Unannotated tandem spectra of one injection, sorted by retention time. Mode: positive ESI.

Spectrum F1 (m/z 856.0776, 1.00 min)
	mz 233.0844 intensity 2
	mz 235.0583 intensity 100
	mz 236.0591 intensity 12
	mz 237.0704 intensity 7
	mz 239.0875 intensity 6
	mz 239.1260 intensity 3
	mz 247.0565 intensity 2
	mz 644.0140 intensity 31
	mz 645.0222 intensity 5

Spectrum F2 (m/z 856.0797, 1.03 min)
	mz 233.0797 intensity 3
	mz 235.0577 intensity 100
	mz 236.0625 intensity 16
	mz 237.0651 intensity 4
	mz 239.0885 intensity 4
	mz 644.0106 intensity 43
	mz 645.0130 intensity 7

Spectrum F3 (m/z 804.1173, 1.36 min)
	mz 181.0841 intensity 77
	mz 182.0870 intensity 8
	mz 183.0997 intensity 100
	mz 184.1018 intensity 9
	mz 226.9552 intensity 3
	mz 644.0135 intensity 11
	mz 645.0168 intensity 7

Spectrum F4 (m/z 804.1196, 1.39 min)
	mz 165.0891 intensity 4
	mz 181.0841 intensity 100
	mz 182.0858 intensity 9
	mz 183.0988 intensity 77
	mz 184.1031 intensity 11
	mz 644.0162 intensity 11
	mz 645.0145 intensity 4

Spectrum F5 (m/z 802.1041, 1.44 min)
	mz 181.0833 intensity 100
	mz 182.0886 intensity 14
	mz 183.0989 intensity 48
	mz 184.1015 intensity 3
	mz 644.0137 intensity 17
	mz 645.0170 intensity 3

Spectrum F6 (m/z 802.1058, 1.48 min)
	mz 181.0833 intensity 100
	mz 182.0854 intensity 12
	mz 183.0995 intensity 76
	mz 184.1020 intensity 5
	mz 644.0120 intensity 25

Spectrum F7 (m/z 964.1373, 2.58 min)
	mz 343.1144 intensity 22
	mz 643.9531 intensity 4
	mz 644.0097 intensity 100
	mz 645.0054 intensity 13
	mz 646.0213 intensity 4

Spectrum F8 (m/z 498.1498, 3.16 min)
	mz 153.0544 intensity 17
	mz 154.0616 intensity 8
	mz 170.0564 intensity 8
	mz 185.0811 intensity 100
	mz 186.0845 intensity 10
	mz 197.0814 intensity 7
	mz 209.0806 intensity 7
	mz 227.0912 intensity 8
	mz 317.0844 intensity 15
	mz 471.1098 intensity 9

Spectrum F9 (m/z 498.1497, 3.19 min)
	mz 153.0549 intensity 20
	mz 185.0806 intensity 100
	mz 186.0841 intensity 10
	mz 209.0827 intensity 9
	mz 227.0924 intensity 9
	mz 283.1520 intensity 13
	mz 317.0844 intensity 27
	mz 471.1111 intensity 15
	mz 495.1482 intensity 54
	mz 496.1523 intensity 18

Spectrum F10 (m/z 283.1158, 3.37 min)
	mz 99.0445 intensity 8
	mz 105.0717 intensity 7
	mz 123.0788 intensity 8
	mz 125.0583 intensity 10
	mz 186.0281 intensity 6
	mz 211.0861 intensity 6
	mz 265.1422 intensity 100
	mz 266.1463 intensity 27
	mz 281.1371 intensity 50
	mz 283.1158 intensity 67

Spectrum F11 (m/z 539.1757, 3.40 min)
	mz 265.1399 intensity 1
	mz 281.1362 intensity 7
	mz 282.1375 intensity 1
	mz 283.1124 intensity 1
	mz 283.1506 intensity 13
	mz 284.1505 intensity 2
	mz 419.2238 intensity 9
	mz 420.2271 intensity 3
	mz 536.1806 intensity 2
	mz 539.1749 intensity 100

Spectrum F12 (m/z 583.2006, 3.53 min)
	mz 181.0514 intensity 4
	mz 281.1317 intensity 3
	mz 283.1522 intensity 11
	mz 297.1679 intensity 3
	mz 323.1470 intensity 10
	mz 463.2562 intensity 11
	mz 464.2500 intensity 3
	mz 580.1705 intensity 10
	mz 581.1759 intensity 6
	mz 583.2005 intensity 100

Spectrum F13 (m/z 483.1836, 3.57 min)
	mz 137.0594 intensity 100
	mz 140.0699 intensity 8
	mz 265.0866 intensity 14
	mz 271.0968 intensity 8
	mz 285.1132 intensity 22
	mz 297.1133 intensity 24
	mz 298.1207 intensity 7
	mz 315.1248 intensity 12
	mz 481.2117 intensity 7
	mz 483.1836 intensity 57

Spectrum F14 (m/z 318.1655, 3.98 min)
	mz 107.0492 intensity 42
	mz 110.9766 intensity 57
	mz 137.0589 intensity 95
	mz 147.0417 intensity 46
	mz 181.0501 intensity 100
	mz 189.0533 intensity 45
	mz 213.0555 intensity 40
	mz 225.0620 intensity 44
	mz 302.0448 intensity 41
	mz 315.6610 intensity 54

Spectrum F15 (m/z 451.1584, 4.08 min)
	mz 137.0595 intensity 3
	mz 140.0706 intensity 1
	mz 141.0533 intensity 2
	mz 151.0408 intensity 2
	mz 167.0710 intensity 5
	mz 317.0773 intensity 3
	mz 379.2071 intensity 2
	mz 435.2321 intensity 3
	mz 449.2184 intensity 5
	mz 451.1582 intensity 100

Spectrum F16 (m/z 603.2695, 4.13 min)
	mz 181.0504 intensity 4
	mz 227.0602 intensity 26
	mz 245.0707 intensity 41
	mz 246.0738 intensity 4
	mz 263.0810 intensity 40
	mz 264.0836 intensity 4
	mz 415.1649 intensity 100
	mz 416.1683 intensity 19
	mz 417.1702 intensity 4
	mz 433.1754 intensity 4

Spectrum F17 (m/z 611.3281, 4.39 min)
	mz 133.0854 intensity 4
	mz 349.1887 intensity 2
	mz 367.2091 intensity 3
	mz 393.2052 intensity 2
	mz 608.3160 intensity 11
	mz 608.8220 intensity 6
	mz 609.1989 intensity 3
	mz 609.2383 intensity 2
	mz 609.3253 intensity 5
	mz 611.3267 intensity 100

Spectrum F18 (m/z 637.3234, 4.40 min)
	mz 343.1663 intensity 56
	mz 344.1736 intensity 100
	mz 345.1775 intensity 22
	mz 469.2567 intensity 17
	mz 470.2634 intensity 6
	mz 512.2404 intensity 14
	mz 513.2445 intensity 5
	mz 633.8400 intensity 19
	mz 634.3412 intensity 11
	mz 637.3231 intensity 47

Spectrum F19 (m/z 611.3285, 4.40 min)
	mz 89.0589 intensity 4
	mz 133.0858 intensity 12
	mz 283.1547 intensity 4
	mz 335.1841 intensity 3
	mz 351.1798 intensity 7
	mz 608.3140 intensity 13
	mz 608.8259 intensity 5
	mz 609.2374 intensity 7
	mz 609.3240 intensity 10
	mz 611.3256 intensity 100

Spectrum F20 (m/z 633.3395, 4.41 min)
	mz 181.0501 intensity 10
	mz 343.1670 intensity 44
	mz 344.1739 intensity 96
	mz 345.1783 intensity 11
	mz 469.2559 intensity 19
	mz 512.2386 intensity 13
	mz 630.3308 intensity 10
	mz 630.8290 intensity 8
	mz 631.3352 intensity 5
	mz 633.3387 intensity 100

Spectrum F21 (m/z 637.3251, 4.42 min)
	mz 343.1672 intensity 35
	mz 344.1743 intensity 100
	mz 345.1769 intensity 21
	mz 469.2577 intensity 13
	mz 470.2589 intensity 5
	mz 512.2407 intensity 13
	mz 633.8394 intensity 14
	mz 634.3425 intensity 11
	mz 634.8420 intensity 4
	mz 637.3240 intensity 30

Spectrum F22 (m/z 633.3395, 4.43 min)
	mz 181.0500 intensity 4
	mz 335.1826 intensity 5
	mz 343.1669 intensity 27
	mz 344.1747 intensity 66
	mz 345.1765 intensity 8
	mz 469.2587 intensity 12
	mz 512.2404 intensity 10
	mz 630.3308 intensity 10
	mz 630.8306 intensity 6
	mz 633.3388 intensity 100

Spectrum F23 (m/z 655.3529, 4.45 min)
	mz 89.0592 intensity 2
	mz 133.0862 intensity 3
	mz 205.0477 intensity 9
	mz 335.1848 intensity 3
	mz 429.1557 intensity 2
	mz 437.2348 intensity 2
	mz 652.3422 intensity 11
	mz 652.8443 intensity 8
	mz 653.3451 intensity 3
	mz 655.3517 intensity 100

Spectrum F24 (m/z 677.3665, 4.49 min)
	mz 235.0951 intensity 6
	mz 293.1388 intensity 4
	mz 335.1818 intensity 8
	mz 351.1793 intensity 14
	mz 351.2152 intensity 17
	mz 365.1916 intensity 5
	mz 367.2086 intensity 5
	mz 674.3542 intensity 7
	mz 674.8585 intensity 10
	mz 677.3653 intensity 100

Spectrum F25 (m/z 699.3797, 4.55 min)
	mz 89.0602 intensity 16
	mz 133.0848 intensity 14
	mz 177.1124 intensity 15
	mz 181.0497 intensity 35
	mz 323.1505 intensity 22
	mz 351.2126 intensity 10
	mz 383.1715 intensity 13
	mz 696.3667 intensity 18
	mz 697.2459 intensity 56
	mz 699.3795 intensity 100

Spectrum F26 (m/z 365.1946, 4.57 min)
	mz 137.0626 intensity 3
	mz 249.1429 intensity 3
	mz 281.0687 intensity 6
	mz 299.0818 intensity 4
	mz 317.0921 intensity 5
	mz 347.1841 intensity 9
	mz 349.1975 intensity 16
	mz 363.1795 intensity 27
	mz 363.2151 intensity 28
	mz 365.1931 intensity 100

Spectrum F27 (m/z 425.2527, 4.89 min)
	mz 123.0423 intensity 11
	mz 139.0761 intensity 12
	mz 153.0923 intensity 11
	mz 253.1078 intensity 14
	mz 267.1226 intensity 36
	mz 351.2194 intensity 14
	mz 422.2230 intensity 19
	mz 423.2020 intensity 53
	mz 423.2365 intensity 100
	mz 425.2531 intensity 81

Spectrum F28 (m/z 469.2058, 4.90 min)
	mz 165.0888 intensity 6
	mz 207.1031 intensity 6
	mz 251.1264 intensity 7
	mz 345.1461 intensity 11
	mz 351.1805 intensity 6
	mz 449.2507 intensity 8
	mz 466.2501 intensity 11
	mz 466.2834 intensity 8
	mz 467.2606 intensity 56
	mz 469.2047 intensity 100

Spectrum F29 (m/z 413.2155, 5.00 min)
	mz 151.0748 intensity 5
	mz 163.0774 intensity 6
	mz 189.1148 intensity 5
	mz 203.1270 intensity 5
	mz 205.1245 intensity 7
	mz 211.0943 intensity 10
	mz 410.2582 intensity 7
	mz 411.1993 intensity 13
	mz 411.2344 intensity 12
	mz 413.2163 intensity 100

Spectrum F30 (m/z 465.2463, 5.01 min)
	mz 137.0964 intensity 8
	mz 189.0935 intensity 9
	mz 251.1286 intensity 12
	mz 349.1662 intensity 17
	mz 351.1804 intensity 9
	mz 407.2031 intensity 17
	mz 462.2200 intensity 10
	mz 463.2285 intensity 48
	mz 463.2671 intensity 68
	mz 465.2489 intensity 100

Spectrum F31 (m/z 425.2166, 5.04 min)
	mz 109.1005 intensity 11
	mz 149.0608 intensity 11
	mz 165.0908 intensity 12
	mz 183.1018 intensity 12
	mz 351.2147 intensity 25
	mz 407.2377 intensity 11
	mz 422.2622 intensity 27
	mz 423.2003 intensity 56
	mz 423.2376 intensity 100
	mz 425.2156 intensity 86

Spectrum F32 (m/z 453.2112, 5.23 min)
	mz 209.0804 intensity 5
	mz 227.0585 intensity 4
	mz 245.0697 intensity 4
	mz 251.1265 intensity 6
	mz 309.1667 intensity 5
	mz 335.1838 intensity 5
	mz 433.2549 intensity 5
	mz 450.2571 intensity 4
	mz 451.2679 intensity 42
	mz 453.2108 intensity 100

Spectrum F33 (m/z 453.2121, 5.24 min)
	mz 209.0798 intensity 7
	mz 251.1268 intensity 6
	mz 265.1050 intensity 4
	mz 291.1583 intensity 5
	mz 309.1680 intensity 6
	mz 433.2556 intensity 8
	mz 450.2543 intensity 9
	mz 451.1985 intensity 5
	mz 451.2688 intensity 71
	mz 453.2112 intensity 100

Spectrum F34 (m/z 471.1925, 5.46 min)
	mz 209.0494 intensity 20
	mz 227.0605 intensity 74
	mz 227.1283 intensity 14
	mz 245.0709 intensity 100
	mz 263.0821 intensity 68
	mz 283.0858 intensity 42
	mz 301.0969 intensity 72
	mz 302.1003 intensity 14
	mz 319.1070 intensity 25
	mz 471.1910 intensity 98

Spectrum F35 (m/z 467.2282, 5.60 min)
	mz 123.0403 intensity 8
	mz 133.1030 intensity 10
	mz 177.1306 intensity 9
	mz 227.1260 intensity 9
	mz 351.1837 intensity 10
	mz 407.2414 intensity 9
	mz 464.2728 intensity 16
	mz 465.2477 intensity 69
	mz 465.2816 intensity 65
	mz 467.2301 intensity 100

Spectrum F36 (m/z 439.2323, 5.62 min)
	mz 81.0695 intensity 8
	mz 125.0977 intensity 8
	mz 149.0966 intensity 6
	mz 151.1142 intensity 6
	mz 163.1118 intensity 7
	mz 249.1492 intensity 8
	mz 419.2405 intensity 7
	mz 436.2751 intensity 33
	mz 437.2518 intensity 46
	mz 439.2320 intensity 100

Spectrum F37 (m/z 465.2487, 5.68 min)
	mz 107.0849 intensity 9
	mz 123.0800 intensity 12
	mz 125.0959 intensity 10
	mz 133.1038 intensity 12
	mz 249.1109 intensity 37
	mz 305.1383 intensity 9
	mz 349.1643 intensity 10
	mz 463.2329 intensity 36
	mz 463.2686 intensity 82
	mz 465.2481 intensity 100

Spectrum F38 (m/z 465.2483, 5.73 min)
	mz 99.0445 intensity 4
	mz 121.1007 intensity 4
	mz 227.1290 intensity 3
	mz 233.0771 intensity 4
	mz 245.1445 intensity 4
	mz 249.1110 intensity 5
	mz 277.0727 intensity 4
	mz 381.0963 intensity 4
	mz 463.2621 intensity 31
	mz 465.2474 intensity 100

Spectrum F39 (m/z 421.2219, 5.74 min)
	mz 166.0954 intensity 4
	mz 211.0938 intensity 6
	mz 227.0554 intensity 4
	mz 233.1186 intensity 10
	mz 251.1287 intensity 4
	mz 301.0959 intensity 4
	mz 363.2165 intensity 4
	mz 418.2282 intensity 6
	mz 418.2675 intensity 4
	mz 419.2417 intensity 100

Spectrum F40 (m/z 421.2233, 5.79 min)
	mz 97.1024 intensity 4
	mz 117.0708 intensity 4
	mz 149.0951 intensity 3
	mz 211.0967 intensity 4
	mz 233.1175 intensity 5
	mz 265.1415 intensity 3
	mz 401.2331 intensity 4
	mz 418.2282 intensity 4
	mz 419.2414 intensity 100
	mz 421.2272 intensity 18

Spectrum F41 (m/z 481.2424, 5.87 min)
	mz 107.0862 intensity 4
	mz 153.0914 intensity 3
	mz 161.1318 intensity 3
	mz 165.1250 intensity 3
	mz 245.0728 intensity 4
	mz 293.1405 intensity 5
	mz 295.1523 intensity 4
	mz 365.1949 intensity 3
	mz 479.2656 intensity 18
	mz 481.2425 intensity 100

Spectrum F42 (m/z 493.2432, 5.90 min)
	mz 140.0692 intensity 1
	mz 161.0984 intensity 2
	mz 245.1423 intensity 1
	mz 249.1106 intensity 7
	mz 267.1210 intensity 2
	mz 305.1360 intensity 3
	mz 490.2862 intensity 3
	mz 491.2639 intensity 8
	mz 491.2989 intensity 7
	mz 493.2430 intensity 100

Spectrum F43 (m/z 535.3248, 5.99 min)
	mz 125.0959 intensity 19
	mz 184.0736 intensity 20
	mz 227.1278 intensity 14
	mz 345.2299 intensity 11
	mz 373.2228 intensity 9
	mz 393.2283 intensity 15
	mz 417.2254 intensity 12
	mz 532.2943 intensity 10
	mz 533.3110 intensity 80
	mz 535.3249 intensity 100

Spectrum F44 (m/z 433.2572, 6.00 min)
	mz 135.0816 intensity 4
	mz 179.0760 intensity 4
	mz 205.1295 intensity 5
	mz 225.1067 intensity 5
	mz 233.1158 intensity 4
	mz 333.1671 intensity 4
	mz 417.2249 intensity 4
	mz 431.2013 intensity 7
	mz 431.2437 intensity 25
	mz 433.2598 intensity 100

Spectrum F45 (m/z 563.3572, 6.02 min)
	mz 171.1021 intensity 5
	mz 249.1121 intensity 4
	mz 319.1516 intensity 3
	mz 419.2465 intensity 5
	mz 447.2749 intensity 8
	mz 505.3119 intensity 4
	mz 545.3450 intensity 5
	mz 560.3268 intensity 11
	mz 561.3414 intensity 66
	mz 563.3572 intensity 100

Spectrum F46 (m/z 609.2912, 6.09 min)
	mz 209.0783 intensity 11
	mz 223.1312 intensity 7
	mz 421.1858 intensity 15
	mz 423.2043 intensity 12
	mz 435.2007 intensity 10
	mz 437.2149 intensity 7
	mz 589.3423 intensity 7
	mz 606.3400 intensity 11
	mz 607.3156 intensity 30
	mz 609.2940 intensity 100

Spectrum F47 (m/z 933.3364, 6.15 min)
	mz 177.0537 intensity 7
	mz 465.2372 intensity 4
	mz 541.2831 intensity 3
	mz 618.3051 intensity 3
	mz 930.3902 intensity 3
	mz 931.4991 intensity 5
	mz 933.3337 intensity 100

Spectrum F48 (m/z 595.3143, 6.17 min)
	mz 149.0948 intensity 8
	mz 209.0779 intensity 12
	mz 377.1948 intensity 7
	mz 407.2038 intensity 10
	mz 409.2222 intensity 10
	mz 435.2348 intensity 10
	mz 592.2905 intensity 7
	mz 592.3524 intensity 10
	mz 593.3298 intensity 85
	mz 595.3099 intensity 100

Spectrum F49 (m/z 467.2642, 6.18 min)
	mz 109.1034 intensity 7
	mz 125.0983 intensity 11
	mz 159.1175 intensity 6
	mz 335.1831 intensity 6
	mz 361.2420 intensity 5
	mz 449.2487 intensity 9
	mz 464.2712 intensity 12
	mz 465.2500 intensity 47
	mz 465.2726 intensity 44
	mz 467.2633 intensity 100

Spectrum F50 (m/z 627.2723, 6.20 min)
	mz 213.1129 intensity 26
	mz 227.1298 intensity 50
	mz 245.0697 intensity 16
	mz 439.1651 intensity 71
	mz 440.1712 intensity 17
	mz 453.1823 intensity 30
	mz 457.1782 intensity 37
	mz 624.0370 intensity 47
	mz 625.3256 intensity 22
	mz 627.2697 intensity 100

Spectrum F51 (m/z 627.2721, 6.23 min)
	mz 213.1131 intensity 41
	mz 227.0610 intensity 19
	mz 227.1305 intensity 59
	mz 245.0702 intensity 23
	mz 439.1683 intensity 58
	mz 453.1812 intensity 39
	mz 457.1770 intensity 39
	mz 624.0363 intensity 72
	mz 625.3221 intensity 29
	mz 627.2717 intensity 100

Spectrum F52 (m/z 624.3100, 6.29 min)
	mz 393.9721 intensity 2
	mz 415.9759 intensity 2
	mz 455.9891 intensity 2
	mz 475.9976 intensity 2
	mz 477.9922 intensity 4
	mz 540.0081 intensity 11
	mz 541.0115 intensity 1
	mz 558.0203 intensity 4
	mz 622.0313 intensity 100
	mz 624.3101 intensity 2

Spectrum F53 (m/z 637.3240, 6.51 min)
	mz 125.0991 intensity 5
	mz 227.1293 intensity 10
	mz 437.2171 intensity 5
	mz 449.2149 intensity 8
	mz 451.2317 intensity 5
	mz 634.3724 intensity 7
	mz 635.2748 intensity 5
	mz 635.3507 intensity 23
	mz 635.4384 intensity 5
	mz 637.3230 intensity 100

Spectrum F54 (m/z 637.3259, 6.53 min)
	mz 211.0986 intensity 8
	mz 213.1147 intensity 11
	mz 237.1076 intensity 10
	mz 311.1285 intensity 13
	mz 449.2230 intensity 21
	mz 463.2279 intensity 14
	mz 634.3652 intensity 13
	mz 635.3447 intensity 54
	mz 635.3811 intensity 49
	mz 637.3256 intensity 100

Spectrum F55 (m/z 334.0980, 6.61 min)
	mz 105.0344 intensity 67
	mz 106.0376 intensity 5
	mz 149.0607 intensity 100
	mz 150.0640 intensity 9
	mz 160.9924 intensity 24
	mz 179.0027 intensity 23
	mz 197.0134 intensity 21
	mz 215.0244 intensity 16
	mz 249.0440 intensity 4
	mz 267.0574 intensity 4

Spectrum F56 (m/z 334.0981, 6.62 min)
	mz 105.0343 intensity 74
	mz 106.0380 intensity 7
	mz 149.0606 intensity 100
	mz 150.0639 intensity 9
	mz 160.9924 intensity 23
	mz 179.0025 intensity 24
	mz 197.0135 intensity 21
	mz 215.0233 intensity 12
	mz 249.0440 intensity 3
	mz 267.0563 intensity 4

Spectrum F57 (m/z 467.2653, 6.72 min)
	mz 125.0970 intensity 12
	mz 153.0932 intensity 11
	mz 245.0686 intensity 11
	mz 267.1215 intensity 13
	mz 283.0815 intensity 9
	mz 427.1997 intensity 10
	mz 433.2189 intensity 22
	mz 464.2723 intensity 15
	mz 465.2841 intensity 47
	mz 467.2641 intensity 100

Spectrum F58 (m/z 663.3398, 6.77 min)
	mz 171.1032 intensity 3
	mz 249.1106 intensity 17
	mz 337.1071 intensity 9
	mz 437.2182 intensity 9
	mz 475.2321 intensity 13
	mz 476.2360 intensity 6
	mz 660.4090 intensity 3
	mz 661.3323 intensity 5
	mz 661.3873 intensity 8
	mz 663.3387 intensity 100

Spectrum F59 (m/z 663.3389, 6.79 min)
	mz 227.1291 intensity 6
	mz 249.1130 intensity 14
	mz 337.1086 intensity 11
	mz 419.2045 intensity 5
	mz 437.2173 intensity 9
	mz 475.2324 intensity 16
	mz 477.2453 intensity 3
	mz 660.3771 intensity 4
	mz 661.3917 intensity 12
	mz 663.3410 intensity 100

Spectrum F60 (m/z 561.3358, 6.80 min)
	mz 125.0956 intensity 17
	mz 171.1032 intensity 27
	mz 189.1116 intensity 16
	mz 227.1310 intensity 56
	mz 228.1342 intensity 10
	mz 245.1383 intensity 18
	mz 397.2188 intensity 9
	mz 543.3339 intensity 8
	mz 559.3285 intensity 58
	mz 561.3397 intensity 100

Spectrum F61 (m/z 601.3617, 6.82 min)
	mz 125.0964 intensity 31
	mz 171.1024 intensity 41
	mz 189.1132 intensity 33
	mz 227.1295 intensity 100
	mz 397.2226 intensity 38
	mz 413.2570 intensity 52
	mz 414.2644 intensity 18
	mz 415.2338 intensity 26
	mz 583.3479 intensity 19
	mz 599.3493 intensity 20

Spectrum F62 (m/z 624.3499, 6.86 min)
	mz 393.9741 intensity 2
	mz 413.9795 intensity 1
	mz 415.9753 intensity 2
	mz 455.9908 intensity 2
	mz 475.9980 intensity 2
	mz 477.9917 intensity 4
	mz 540.0086 intensity 12
	mz 541.0123 intensity 1
	mz 558.0190 intensity 4
	mz 622.0322 intensity 100

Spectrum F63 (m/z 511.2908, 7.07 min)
	mz 95.0892 intensity 8
	mz 155.0116 intensity 7
	mz 165.1275 intensity 8
	mz 223.1299 intensity 7
	mz 327.2336 intensity 8
	mz 508.2899 intensity 12
	mz 508.3292 intensity 16
	mz 509.3134 intensity 51
	mz 509.3381 intensity 52
	mz 511.2909 intensity 100

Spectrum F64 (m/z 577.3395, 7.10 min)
	mz 111.0801 intensity 8
	mz 125.0964 intensity 9
	mz 155.1097 intensity 9
	mz 227.1287 intensity 19
	mz 275.1237 intensity 12
	mz 337.2000 intensity 10
	mz 401.2484 intensity 8
	mz 574.3494 intensity 9
	mz 575.3307 intensity 53
	mz 577.3388 intensity 100

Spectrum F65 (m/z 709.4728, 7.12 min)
	mz 123.0827 intensity 2
	mz 227.1276 intensity 6
	mz 245.1389 intensity 2
	mz 277.2128 intensity 2
	mz 407.1842 intensity 2
	mz 415.2294 intensity 2
	mz 706.4006 intensity 3
	mz 707.3853 intensity 7
	mz 707.4307 intensity 10
	mz 709.4731 intensity 100

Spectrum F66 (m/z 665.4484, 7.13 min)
	mz 125.0998 intensity 2
	mz 140.0706 intensity 2
	mz 210.0879 intensity 2
	mz 227.1305 intensity 2
	mz 622.0359 intensity 2
	mz 662.3857 intensity 3
	mz 662.4319 intensity 4
	mz 663.3611 intensity 9
	mz 663.4040 intensity 10
	mz 665.4495 intensity 100

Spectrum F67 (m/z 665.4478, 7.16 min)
	mz 123.0810 intensity 5
	mz 131.0874 intensity 4
	mz 365.1382 intensity 14
	mz 366.1437 intensity 5
	mz 622.0346 intensity 5
	mz 662.3564 intensity 5
	mz 662.3907 intensity 8
	mz 663.3799 intensity 22
	mz 663.4228 intensity 18
	mz 665.4489 intensity 100

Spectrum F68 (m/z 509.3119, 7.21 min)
	mz 109.0992 intensity 8
	mz 169.1017 intensity 7
	mz 176.9926 intensity 22
	mz 184.0776 intensity 11
	mz 195.0047 intensity 27
	mz 313.2755 intensity 32
	mz 506.3109 intensity 13
	mz 507.2898 intensity 51
	mz 507.3322 intensity 54
	mz 509.3113 intensity 100

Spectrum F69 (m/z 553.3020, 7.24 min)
	mz 105.0345 intensity 13
	mz 149.0605 intensity 100
	mz 150.0647 intensity 7
	mz 193.0874 intensity 12
	mz 365.1965 intensity 4
	mz 379.2143 intensity 4
	mz 550.3460 intensity 6
	mz 551.3254 intensity 21
	mz 551.6412 intensity 4
	mz 553.3051 intensity 26

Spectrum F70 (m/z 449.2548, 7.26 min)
	mz 147.1194 intensity 6
	mz 215.1309 intensity 8
	mz 249.1112 intensity 7
	mz 365.1488 intensity 5
	mz 383.1605 intensity 9
	mz 401.1677 intensity 10
	mz 419.1794 intensity 11
	mz 437.1942 intensity 7
	mz 447.2713 intensity 21
	mz 449.2522 intensity 100

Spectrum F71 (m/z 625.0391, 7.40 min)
	mz 393.9730 intensity 3
	mz 415.9749 intensity 2
	mz 455.9899 intensity 2
	mz 475.9995 intensity 2
	mz 477.9920 intensity 4
	mz 540.0097 intensity 10
	mz 558.0217 intensity 4
	mz 622.0322 intensity 100
	mz 623.0360 intensity 18
	mz 625.0368 intensity 8

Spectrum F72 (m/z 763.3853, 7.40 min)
	mz 321.1461 intensity 10
	mz 365.1392 intensity 24
	mz 366.1408 intensity 8
	mz 419.1860 intensity 46
	mz 420.1900 intensity 12
	mz 421.2358 intensity 100
	mz 422.2397 intensity 21
	mz 423.2409 intensity 4
	mz 505.3552 intensity 3
	mz 761.4146 intensity 3

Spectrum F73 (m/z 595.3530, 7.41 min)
	mz 89.0607 intensity 2
	mz 133.0878 intensity 6
	mz 177.1127 intensity 3
	mz 247.2088 intensity 2
	mz 365.1398 intensity 4
	mz 495.2587 intensity 2
	mz 592.4097 intensity 2
	mz 593.3389 intensity 10
	mz 593.6790 intensity 7
	mz 595.3519 intensity 100

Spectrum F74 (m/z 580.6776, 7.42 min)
	mz 89.0614 intensity 3
	mz 133.0878 intensity 3
	mz 177.1132 intensity 3
	mz 365.1404 intensity 2
	mz 451.2306 intensity 3
	mz 577.3314 intensity 3
	mz 578.3565 intensity 5
	mz 578.6669 intensity 6
	mz 579.0054 intensity 6
	mz 580.6757 intensity 100

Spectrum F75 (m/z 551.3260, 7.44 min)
	mz 89.0613 intensity 3
	mz 133.0879 intensity 3
	mz 193.1244 intensity 4
	mz 247.2075 intensity 3
	mz 407.2070 intensity 3
	mz 451.2354 intensity 4
	mz 548.3702 intensity 5
	mz 549.3192 intensity 18
	mz 549.6537 intensity 8
	mz 551.3248 intensity 100

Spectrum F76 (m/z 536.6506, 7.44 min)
	mz 133.0879 intensity 5
	mz 407.2032 intensity 3
	mz 451.2331 intensity 4
	mz 533.3062 intensity 4
	mz 533.3484 intensity 3
	mz 534.3378 intensity 6
	mz 534.6447 intensity 9
	mz 534.8429 intensity 3
	mz 534.9794 intensity 9
	mz 536.6490 intensity 100

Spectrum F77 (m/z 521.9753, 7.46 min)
	mz 89.0611 intensity 7
	mz 121.0681 intensity 6
	mz 133.0888 intensity 3
	mz 177.1125 intensity 3
	mz 407.2076 intensity 3
	mz 451.2336 intensity 3
	mz 519.3292 intensity 13
	mz 519.9677 intensity 12
	mz 520.2995 intensity 13
	mz 521.9731 intensity 100

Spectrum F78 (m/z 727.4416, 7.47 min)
	mz 89.0598 intensity 1
	mz 133.0878 intensity 3
	mz 177.1134 intensity 1
	mz 247.2066 intensity 2
	mz 723.4991 intensity 1
	mz 724.4306 intensity 1
	mz 724.4963 intensity 3
	mz 725.4242 intensity 1
	mz 725.4902 intensity 1
	mz 727.4402 intensity 100

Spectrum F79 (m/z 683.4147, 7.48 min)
	mz 89.0618 intensity 1
	mz 133.0878 intensity 2
	mz 177.1142 intensity 1
	mz 247.2083 intensity 1
	mz 680.4025 intensity 1
	mz 680.4710 intensity 3
	mz 680.9048 intensity 1
	mz 681.4163 intensity 1
	mz 681.4592 intensity 1
	mz 683.4136 intensity 100

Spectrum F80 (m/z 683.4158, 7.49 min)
	mz 89.0616 intensity 1
	mz 121.0664 intensity 1
	mz 133.0877 intensity 2
	mz 177.1129 intensity 1
	mz 227.2015 intensity 1
	mz 247.2110 intensity 1
	mz 680.4030 intensity 2
	mz 680.4712 intensity 3
	mz 681.4224 intensity 2
	mz 683.4145 intensity 100

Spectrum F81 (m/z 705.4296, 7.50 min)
	mz 89.0600 intensity 1
	mz 133.0877 intensity 2
	mz 247.2064 intensity 1
	mz 291.2329 intensity 1
	mz 365.1399 intensity 1
	mz 407.2079 intensity 1
	mz 702.4180 intensity 1
	mz 702.9175 intensity 1
	mz 703.4362 intensity 1
	mz 705.4276 intensity 100

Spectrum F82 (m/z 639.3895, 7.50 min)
	mz 89.0608 intensity 2
	mz 102.0673 intensity 1
	mz 133.0877 intensity 2
	mz 247.2094 intensity 1
	mz 636.3846 intensity 2
	mz 636.4401 intensity 4
	mz 636.8833 intensity 1
	mz 637.3696 intensity 1
	mz 637.4426 intensity 1
	mz 639.3883 intensity 100

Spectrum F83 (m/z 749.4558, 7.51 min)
	mz 89.0612 intensity 2
	mz 133.0867 intensity 2
	mz 144.0772 intensity 1
	mz 227.1314 intensity 2
	mz 359.2976 intensity 2
	mz 683.4131 intensity 4
	mz 683.9156 intensity 2
	mz 746.4628 intensity 2
	mz 747.4431 intensity 5
	mz 749.4537 intensity 100

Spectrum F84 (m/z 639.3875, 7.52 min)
	mz 121.0662 intensity 1
	mz 133.0872 intensity 2
	mz 177.1147 intensity 1
	mz 247.2087 intensity 1
	mz 596.3324 intensity 1
	mz 636.3768 intensity 2
	mz 636.4421 intensity 3
	mz 636.8806 intensity 1
	mz 637.3662 intensity 2
	mz 639.3870 intensity 100

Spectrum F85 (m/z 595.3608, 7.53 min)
	mz 121.0656 intensity 1
	mz 133.0866 intensity 2
	mz 227.2029 intensity 1
	mz 247.2079 intensity 1
	mz 552.3104 intensity 1
	mz 592.3491 intensity 2
	mz 592.4145 intensity 4
	mz 593.3574 intensity 3
	mz 593.4070 intensity 2
	mz 595.3593 intensity 100

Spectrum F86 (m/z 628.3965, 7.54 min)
	mz 89.0607 intensity 13
	mz 177.1130 intensity 17
	mz 407.2065 intensity 14
	mz 451.2320 intensity 13
	mz 495.2663 intensity 10
	mz 595.3603 intensity 100
	mz 595.8630 intensity 54
	mz 596.3597 intensity 21
	mz 603.3481 intensity 12
	mz 625.3898 intensity 19

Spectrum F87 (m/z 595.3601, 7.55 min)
	mz 133.0863 intensity 2
	mz 144.0775 intensity 1
	mz 227.1269 intensity 1
	mz 247.2065 intensity 1
	mz 592.3534 intensity 2
	mz 592.4139 intensity 2
	mz 592.8505 intensity 1
	mz 593.3422 intensity 3
	mz 593.4047 intensity 2
	mz 595.3597 intensity 100

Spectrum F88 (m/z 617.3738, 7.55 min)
	mz 331.9539 intensity 3
	mz 371.2461 intensity 3
	mz 393.9736 intensity 6
	mz 415.9760 intensity 5
	mz 455.9852 intensity 3
	mz 475.9963 intensity 4
	mz 477.9930 intensity 10
	mz 540.0085 intensity 24
	mz 558.0195 intensity 8
	mz 617.3726 intensity 100

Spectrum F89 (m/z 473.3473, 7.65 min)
	mz 109.1026 intensity 1
	mz 137.0983 intensity 1
	mz 243.1400 intensity 1
	mz 263.1635 intensity 2
	mz 381.3176 intensity 2
	mz 457.2878 intensity 2
	mz 471.2600 intensity 3
	mz 471.3240 intensity 2
	mz 473.3484 intensity 100

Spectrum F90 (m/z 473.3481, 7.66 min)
	mz 91.0537 intensity 2
	mz 95.0865 intensity 4
	mz 141.0953 intensity 2
	mz 156.9880 intensity 2
	mz 277.1802 intensity 2
	mz 341.2042 intensity 2
	mz 381.3145 intensity 2
	mz 471.2809 intensity 3
	mz 473.3484 intensity 100

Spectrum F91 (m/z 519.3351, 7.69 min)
	mz 102.0671 intensity 3
	mz 149.0966 intensity 3
	mz 184.0748 intensity 6
	mz 227.1295 intensity 8
	mz 245.1377 intensity 4
	mz 481.3585 intensity 3
	mz 516.3190 intensity 4
	mz 517.3185 intensity 14
	mz 517.3740 intensity 88
	mz 519.3348 intensity 100

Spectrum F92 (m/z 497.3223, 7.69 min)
	mz 111.0809 intensity 3
	mz 123.0810 intensity 2
	mz 171.1007 intensity 3
	mz 209.1172 intensity 3
	mz 271.2435 intensity 3
	mz 433.1967 intensity 4
	mz 451.2190 intensity 3
	mz 494.3133 intensity 7
	mz 495.3265 intensity 11
	mz 497.3228 intensity 100

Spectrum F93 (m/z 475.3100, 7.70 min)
	mz 137.0609 intensity 2
	mz 153.0937 intensity 2
	mz 195.1058 intensity 2
	mz 261.2546 intensity 2
	mz 427.3221 intensity 3
	mz 472.3021 intensity 5
	mz 472.8029 intensity 2
	mz 473.2914 intensity 10
	mz 473.3476 intensity 100
	mz 475.3074 intensity 65

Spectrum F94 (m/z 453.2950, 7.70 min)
	mz 81.0716 intensity 4
	mz 147.1188 intensity 4
	mz 171.0995 intensity 4
	mz 221.1202 intensity 4
	mz 245.0715 intensity 4
	mz 293.2137 intensity 5
	mz 385.1906 intensity 5
	mz 450.2904 intensity 5
	mz 451.3044 intensity 37
	mz 453.2952 intensity 100

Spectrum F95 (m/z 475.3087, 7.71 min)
	mz 71.0873 intensity 2
	mz 109.1025 intensity 5
	mz 137.0609 intensity 3
	mz 265.1811 intensity 3
	mz 345.2367 intensity 3
	mz 359.1846 intensity 3
	mz 472.3059 intensity 4
	mz 473.2906 intensity 11
	mz 473.3486 intensity 87
	mz 475.3079 intensity 100

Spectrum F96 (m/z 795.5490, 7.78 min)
	mz 345.2427 intensity 1
	mz 792.4391 intensity 1
	mz 793.4623 intensity 2
	mz 795.5493 intensity 100

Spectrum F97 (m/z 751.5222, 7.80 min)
	mz 125.0972 intensity 1
	mz 748.4409 intensity 1
	mz 749.4537 intensity 2
	mz 751.5220 intensity 100

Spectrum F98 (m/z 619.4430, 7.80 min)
	mz 331.9572 intensity 2
	mz 393.9729 intensity 6
	mz 413.9821 intensity 3
	mz 415.9771 intensity 3
	mz 455.9895 intensity 4
	mz 475.9973 intensity 5
	mz 477.9943 intensity 10
	mz 540.0093 intensity 23
	mz 558.0207 intensity 8
	mz 619.4429 intensity 100

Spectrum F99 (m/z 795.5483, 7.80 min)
	mz 792.4626 intensity 1
	mz 793.4394 intensity 1
	mz 795.5482 intensity 100

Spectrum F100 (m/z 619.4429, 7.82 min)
	mz 331.9547 intensity 2
	mz 393.9729 intensity 5
	mz 413.9793 intensity 3
	mz 415.9773 intensity 3
	mz 455.9900 intensity 4
	mz 475.9973 intensity 4
	mz 477.9928 intensity 7
	mz 540.0087 intensity 20
	mz 558.0215 intensity 6
	mz 619.4432 intensity 100

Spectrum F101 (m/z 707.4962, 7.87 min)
	mz 705.4166 intensity 1
	mz 707.4962 intensity 100

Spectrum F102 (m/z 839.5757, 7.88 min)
	mz 95.0870 intensity 1
	mz 191.1049 intensity 1
	mz 227.1319 intensity 2
	mz 229.1438 intensity 1
	mz 367.2668 intensity 1
	mz 401.2242 intensity 1
	mz 837.4667 intensity 2
	mz 837.5620 intensity 2
	mz 839.5752 intensity 100

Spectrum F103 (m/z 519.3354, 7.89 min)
	mz 517.3743 intensity 100
	mz 519.3339 intensity 33

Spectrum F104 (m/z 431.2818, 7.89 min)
	mz 133.1004 intensity 4
	mz 245.0657 intensity 3
	mz 287.2045 intensity 4
	mz 291.1974 intensity 4
	mz 311.2995 intensity 7
	mz 371.2578 intensity 3
	mz 428.7725 intensity 4
	mz 429.2822 intensity 10
	mz 429.3215 intensity 100
	mz 431.2820 intensity 56

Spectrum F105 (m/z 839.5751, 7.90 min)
	mz 125.0979 intensity 1
	mz 171.1042 intensity 1
	mz 189.1144 intensity 1
	mz 465.3190 intensity 1
	mz 836.4773 intensity 1
	mz 837.4908 intensity 2
	mz 839.5755 intensity 100

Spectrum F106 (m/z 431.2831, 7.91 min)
	mz 109.1014 intensity 1
	mz 133.1014 intensity 1
	mz 211.1542 intensity 1
	mz 240.1107 intensity 1
	mz 311.2968 intensity 4
	mz 371.2900 intensity 1
	mz 428.7730 intensity 1
	mz 429.3218 intensity 100
	mz 431.2831 intensity 25

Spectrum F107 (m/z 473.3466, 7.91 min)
	mz 93.0702 intensity 1
	mz 107.0880 intensity 1
	mz 127.0746 intensity 1
	mz 133.0979 intensity 1
	mz 333.1945 intensity 1
	mz 470.3096 intensity 1
	mz 471.2922 intensity 1
	mz 473.3472 intensity 100

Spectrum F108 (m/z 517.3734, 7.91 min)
	mz 127.1117 intensity 1
	mz 137.0994 intensity 1
	mz 171.0997 intensity 1
	mz 317.2078 intensity 1
	mz 451.3093 intensity 1
	mz 514.3156 intensity 1
	mz 514.3671 intensity 1
	mz 515.3041 intensity 3
	mz 515.3716 intensity 6
	mz 517.3748 intensity 100

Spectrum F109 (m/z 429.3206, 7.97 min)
	mz 97.0658 intensity 2
	mz 97.1021 intensity 2
	mz 107.0857 intensity 2
	mz 109.1032 intensity 3
	mz 123.1169 intensity 2
	mz 147.1113 intensity 2
	mz 311.3009 intensity 6
	mz 427.2115 intensity 4
	mz 429.3213 intensity 100

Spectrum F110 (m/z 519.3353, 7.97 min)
	mz 95.0862 intensity 3
	mz 121.0650 intensity 3
	mz 207.0981 intensity 3
	mz 343.2243 intensity 5
	mz 401.2704 intensity 4
	mz 516.3259 intensity 4
	mz 516.3751 intensity 4
	mz 517.3165 intensity 13
	mz 517.3687 intensity 27
	mz 519.3342 intensity 100

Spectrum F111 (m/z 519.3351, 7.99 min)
	mz 81.0695 intensity 5
	mz 145.1224 intensity 6
	mz 171.1034 intensity 6
	mz 189.1132 intensity 8
	mz 201.1492 intensity 10
	mz 319.2236 intensity 6
	mz 516.3775 intensity 8
	mz 517.3139 intensity 28
	mz 517.3676 intensity 38
	mz 519.3339 intensity 100

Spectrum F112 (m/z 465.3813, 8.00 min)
	mz 107.0862 intensity 4
	mz 125.0618 intensity 4
	mz 133.0872 intensity 14
	mz 165.0967 intensity 5
	mz 175.1440 intensity 4
	mz 283.1738 intensity 4
	mz 446.3292 intensity 18
	mz 447.3176 intensity 6
	mz 462.2950 intensity 12
	mz 463.3058 intensity 100

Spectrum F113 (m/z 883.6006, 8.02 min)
	mz 213.1146 intensity 3
	mz 227.1297 intensity 3
	mz 445.2330 intensity 19
	mz 446.2468 intensity 5
	mz 463.3076 intensity 3
	mz 879.5554 intensity 3
	mz 880.5310 intensity 4
	mz 881.5026 intensity 7
	mz 881.5651 intensity 8
	mz 883.5989 intensity 100

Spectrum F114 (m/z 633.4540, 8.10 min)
	mz 123.0880 intensity 2
	mz 137.0968 intensity 2
	mz 149.0981 intensity 2
	mz 165.0909 intensity 2
	mz 193.1246 intensity 2
	mz 317.1777 intensity 2
	mz 575.4042 intensity 3
	mz 631.3300 intensity 2
	mz 631.4053 intensity 8
	mz 633.4574 intensity 100

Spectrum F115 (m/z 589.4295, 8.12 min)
	mz 125.0982 intensity 3
	mz 275.1649 intensity 2
	mz 329.1739 intensity 2
	mz 409.3482 intensity 3
	mz 558.0131 intensity 2
	mz 586.3506 intensity 2
	mz 587.3569 intensity 7
	mz 587.4090 intensity 4
	mz 587.5487 intensity 3
	mz 589.4294 intensity 100

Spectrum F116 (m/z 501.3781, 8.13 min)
	mz 95.0895 intensity 2
	mz 165.0897 intensity 2
	mz 223.1363 intensity 2
	mz 233.1154 intensity 3
	mz 247.0816 intensity 2
	mz 293.2102 intensity 2
	mz 443.3388 intensity 3
	mz 499.3070 intensity 3
	mz 499.3458 intensity 5
	mz 501.3782 intensity 100

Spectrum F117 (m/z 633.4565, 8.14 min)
	mz 151.1145 intensity 3
	mz 171.1005 intensity 2
	mz 189.1095 intensity 3
	mz 227.1276 intensity 2
	mz 317.1707 intensity 2
	mz 335.1824 intensity 2
	mz 575.3810 intensity 2
	mz 630.4047 intensity 5
	mz 631.4000 intensity 12
	mz 633.4576 intensity 100

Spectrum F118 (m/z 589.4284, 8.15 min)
	mz 135.1222 intensity 2
	mz 475.3218 intensity 2
	mz 531.3928 intensity 4
	mz 551.3387 intensity 6
	mz 587.3614 intensity 6
	mz 587.5548 intensity 3
	mz 589.4323 intensity 100

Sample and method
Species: Homo sapiens
Acquired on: maXis
Preparation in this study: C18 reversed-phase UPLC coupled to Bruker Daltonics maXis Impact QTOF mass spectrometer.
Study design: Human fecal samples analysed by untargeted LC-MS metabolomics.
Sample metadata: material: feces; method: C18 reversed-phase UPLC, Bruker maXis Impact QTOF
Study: ONR - Human- QTOF
